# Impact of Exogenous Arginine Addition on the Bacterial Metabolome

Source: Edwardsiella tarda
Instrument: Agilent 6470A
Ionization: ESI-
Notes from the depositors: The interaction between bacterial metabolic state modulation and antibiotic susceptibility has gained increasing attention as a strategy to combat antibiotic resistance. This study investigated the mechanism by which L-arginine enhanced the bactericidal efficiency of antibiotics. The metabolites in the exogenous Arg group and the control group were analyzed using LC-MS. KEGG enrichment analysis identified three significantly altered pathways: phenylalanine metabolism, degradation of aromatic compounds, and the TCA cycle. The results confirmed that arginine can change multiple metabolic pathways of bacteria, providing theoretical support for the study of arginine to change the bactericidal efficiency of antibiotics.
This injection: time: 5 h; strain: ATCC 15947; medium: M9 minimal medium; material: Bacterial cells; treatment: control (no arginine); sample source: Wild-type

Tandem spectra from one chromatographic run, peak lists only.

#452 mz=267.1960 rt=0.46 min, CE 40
#peak_mz, RelativeIntensity
224.809, 53
238.835, 23
267.198, 100

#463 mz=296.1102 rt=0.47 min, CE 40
#peak_mz, RelativeIntensity
80.015, 51
89.893, 55
149.008, 58
181.117, 47
224.808, 100

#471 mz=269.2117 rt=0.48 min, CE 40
#peak_mz, RelativeIntensity
115.945, 5
178.094, 5
269.212, 100

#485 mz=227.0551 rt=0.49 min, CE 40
#peak_mz, RelativeIntensity
111.007, 100

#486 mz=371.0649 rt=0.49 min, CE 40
#peak_mz, RelativeIntensity
149.009, 43
179.986, 28
220.841, 72
220.867, 62
223.028, 100

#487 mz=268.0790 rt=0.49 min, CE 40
#peak_mz, RelativeIntensity
53.092, 32
61.545, 33
93.296, 30
116.831, 36
184.258, 36
192.409, 37
220.985, 100

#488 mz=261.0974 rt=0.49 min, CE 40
#peak_mz, RelativeIntensity
77.731, 64
84.214, 64
123.210, 64
224.798, 100
224.819, 87

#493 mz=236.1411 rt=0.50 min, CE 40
#peak_mz, RelativeIntensity
75.934, 9
100.010, 6
120.057, 10
151.076, 25
221.118, 17
222.776, 25
236.141, 100

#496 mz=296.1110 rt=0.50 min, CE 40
#peak_mz, RelativeIntensity
149.009, 100
219.030, 45
224.809, 62
264.982, 58
281.016, 44

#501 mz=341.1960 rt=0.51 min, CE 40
#peak_mz, RelativeIntensity
65.002, 42
87.869, 29
124.131, 28
197.780, 32
267.122, 49
285.346, 30
325.351, 31
341.196, 100

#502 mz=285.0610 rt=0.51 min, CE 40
#peak_mz, RelativeIntensity
146.912, 31
220.822, 100
220.848, 49

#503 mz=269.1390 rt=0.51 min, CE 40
#peak_mz, RelativeIntensity
70.929, 42
224.805, 100

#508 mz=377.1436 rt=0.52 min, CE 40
#peak_mz, RelativeIntensity
53.377, 16
72.186, 15
78.116, 20
79.018, 33
93.271, 17
148.444, 16
220.430, 100
244.722, 15

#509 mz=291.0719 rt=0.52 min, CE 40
#peak_mz, RelativeIntensity
52.129, 23
74.201, 23
115.280, 24
161.248, 23
210.218, 25
221.307, 100
247.171, 31

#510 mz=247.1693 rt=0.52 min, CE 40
#peak_mz, RelativeIntensity
71.013, 18
93.867, 17
130.127, 20
171.157, 18
224.815, 36
247.169, 100

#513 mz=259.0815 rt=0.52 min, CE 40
#peak_mz, RelativeIntensity
59.132, 44
64.332, 54
84.715, 51
108.475, 48
164.187, 46
192.991, 60
223.269, 98
223.293, 100

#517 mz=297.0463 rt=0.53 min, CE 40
#peak_mz, RelativeIntensity
87.008, 17
92.949, 10
100.910, 8
149.009, 34
149.061, 10
155.184, 8
219.241, 53
219.267, 14
264.985, 20
297.046, 100

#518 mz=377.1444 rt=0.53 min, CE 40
#peak_mz, RelativeIntensity
79.018, 100
158.157, 68
187.092, 61
201.926, 69
284.206, 67
371.079, 73

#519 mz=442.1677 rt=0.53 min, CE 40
#peak_mz, RelativeIntensity
63.733, 23
88.122, 20
147.373, 23
221.909, 100
303.920, 27

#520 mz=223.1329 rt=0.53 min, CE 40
#peak_mz, RelativeIntensity
74.990, 100
102.920, 39
149.008, 74
151.199, 34
179.142, 43
206.998, 65
223.133, 98

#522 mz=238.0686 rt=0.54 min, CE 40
#peak_mz, RelativeIntensity
71.013, 12
112.993, 10
113.023, 100
141.106, 13
219.978, 69
220.004, 23
223.028, 25

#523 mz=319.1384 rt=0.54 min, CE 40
#peak_mz, RelativeIntensity
54.016, 29
78.058, 30
99.008, 100
223.120, 74
223.143, 57

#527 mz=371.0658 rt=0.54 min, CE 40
#peak_mz, RelativeIntensity
52.043, 29
84.975, 27
205.958, 31
219.268, 29
223.028, 100
224.812, 71

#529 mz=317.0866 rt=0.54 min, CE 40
#peak_mz, RelativeIntensity
64.035, 16
70.797, 18
90.251, 14
106.322, 15
110.955, 15
176.766, 17
220.466, 100

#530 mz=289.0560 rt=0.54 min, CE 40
#peak_mz, RelativeIntensity
53.626, 28
59.842, 30
82.942, 26
97.317, 24
97.598, 27
142.867, 26
156.680, 28
222.386, 100
259.692, 27

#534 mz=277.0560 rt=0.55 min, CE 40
#peak_mz, RelativeIntensity
51.777, 12
56.823, 12
59.012, 16
75.875, 12
103.821, 13
163.239, 15
172.263, 15
219.603, 100
235.940, 14

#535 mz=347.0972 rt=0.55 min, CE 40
#peak_mz, RelativeIntensity
51.067, 19
89.892, 20
205.821, 25
220.237, 100
256.265, 19
320.985, 21

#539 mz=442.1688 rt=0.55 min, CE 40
#peak_mz, RelativeIntensity
52.961, 47
222.492, 100
222.514, 100

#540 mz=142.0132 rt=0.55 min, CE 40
#peak_mz, RelativeIntensity
93.610, 84
133.697, 100

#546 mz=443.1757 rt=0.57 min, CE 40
#peak_mz, RelativeIntensity
87.924, 62
99.925, 42
103.919, 76
124.867, 38
146.883, 57
176.857, 42
190.872, 100
224.818, 62
253.836, 41
264.817, 47
278.854, 65
280.813, 63
283.798, 62
284.805, 46
297.826, 61
308.809, 60
336.802, 67
352.798, 76
